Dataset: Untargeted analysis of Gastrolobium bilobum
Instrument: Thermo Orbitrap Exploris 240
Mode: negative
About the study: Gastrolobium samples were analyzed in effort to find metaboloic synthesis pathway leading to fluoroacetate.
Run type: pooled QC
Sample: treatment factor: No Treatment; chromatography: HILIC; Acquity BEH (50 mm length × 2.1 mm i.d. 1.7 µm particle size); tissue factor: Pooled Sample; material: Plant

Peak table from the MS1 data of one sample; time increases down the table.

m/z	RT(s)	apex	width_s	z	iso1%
365.0362	80	5.1e4	2	-	-
447.1509	80	4.3e5	1	1	25
237.0252	80	4.2e5	3	1	11
248.9246	80	2.8e5	2	-	-
437.1223	81	1.3e5	1	-	-
85.0295	81	7.9e4	3	-	-
165.0226	81	7.8e4	11	-	-
190.8883	81	7.4e4	8	-	-
337.9598	81	6.5e4	2	-	-
190.0357	81	6.0e4	4	-	-
439.1193	81	5.1e4	1	-	-
99.0087	81	4.8e5	3	-	-
355.0095	81	3.2e5	3	1	13
87.0087	81	3.0e5	1	-	-
129.0193	81	2.6e5	3	-	-
307.8559	81	5.1e4	4	-	-
158.8467	81	8.8e4	3	-	-
173.0091	81	6.3e5	3	1	7
306.0161	81	1.7e5	3	-	-
208.9858	81	1.4e5	3	-	-
237.0083	81	8.0e4	2	-	-
152.0233	81	6.2e4	2	-	-
219.8454	81	5.9e4	2	-	-
303.0599	81	5.6e4	1	-	-
79.0176	81	5.4e4	2	-	-
364.9436	81	5.0e4	1	-	-
219.0146	81	3.4e5	3	1	16
265.0190	81	2.5e5	2	-	-
296.9565	81	2.3e5	2	-	-
250.9223	81	1.6e5	2	-	-
265.8510	81	1.1e5	3	-	-
497.1675	81	8.2e4	2	-	-
315.0160	81	7.2e4	1	-	-
276.8989	81	6.6e4	2	-	-
376.8123	81	5.9e4	3	-	-
191.0197	81	1.7e5	3	-	-
142.9986	81	1.4e5	4	-	-
286.9278	81	7.8e4	2	-	-
226.0124	81	6.9e4	3	-	-
123.9020	81	5.5e4	3	-	-
341.0847	82	3.3e5	2	-	-
386.8413	82	2.4e5	3	-	-
153.9000	82	7.2e4	1	-	-
210.9831	82	7.1e4	4	-	-
338.8593	82	6.5e4	3	-	-
326.8300	82	6.5e4	3	-	-
68.9958	82	6.1e4	3	-	-
248.0800	82	3.1e5	2	2	35
197.8898	82	3.1e5	3	-	-
170.8708	82	2.6e5	3	-	-
239.9018	82	2.1e5	3	-	-
261.0252	82	2.0e5	2	-	-
224.9087	82	1.4e5	2	-	-
241.0721	82	7.0e4	2	-	-
126.8810	82	6.5e4	1	-	-
199.8869	82	9.9e4	3	-	-
340.8372	82	8.8e4	2	-	-
105.0104	82	7.4e4	1	-	-
232.9390	82	2.3e5	1	-	-
172.8679	82	1.6e5	3	-	-
349.8673	82	1.4e5	7	-	-
282.0459	82	9.4e4	2	-	-
186.9339	82	7.8e4	2	-	-
212.8813	82	1.7e5	1	-	-
267.0351	82	1.3e5	1	-	-
102.9488	82	1.3e5	5	-	-
222.9102	82	1.2e5	1	-	-
249.9290	82	1.0e5	2	-	-
90.0189	82	9.5e4	1	-	-
344.9786	82	9.4e4	2	-	-
271.0046	82	2.0e5	1	-	-
88.0121	82	8.9e4	2	-	-
215.9367	82	7.6e4	1	-	-
248.0628	82	6.8e4	1	-	-
517.1932	82	6.4e4	1	-	-
277.9367	82	5.2e4	2	-	-
188.8877	82	5.2e4	13	-	-
465.1534	82	1.0e5	1	-	-
210.0408	82	9.5e4	1	-	-
441.1981	82	9.3e4	1	-	-
297.9649	82	7.0e4	2	-	-
168.9894	82	5.6e4	9	-	-
184.8898	82	4.9e4	1	-	-
271.9213	83	1.0e5	3	-	-
144.9433	83	5.6e4	6	-	-
145.9309	83	5.0e4	5	-	-
114.0308	83	4.8e5	1	-	-
173.9262	83	4.7e5	2	-	-
473.1249	83	2.0e5	2	1	17
175.0612	83	9.8e4	2	-	-
271.0296	83	5.7e5	2	-	-
140.0102	83	2.0e5	2	-	-
194.0168	83	7.1e4	3	-	-
369.0001	83	5.5e4	2	-	-
221.0295	83	5.1e4	4	-	-
129.9364	83	2.6e5	2	-	-
275.8797	83	1.5e5	3	-	-
229.8742	83	8.6e4	2	-	-
331.9327	83	8.6e4	2	-	-
415.0058	83	7.8e4	2	-	-
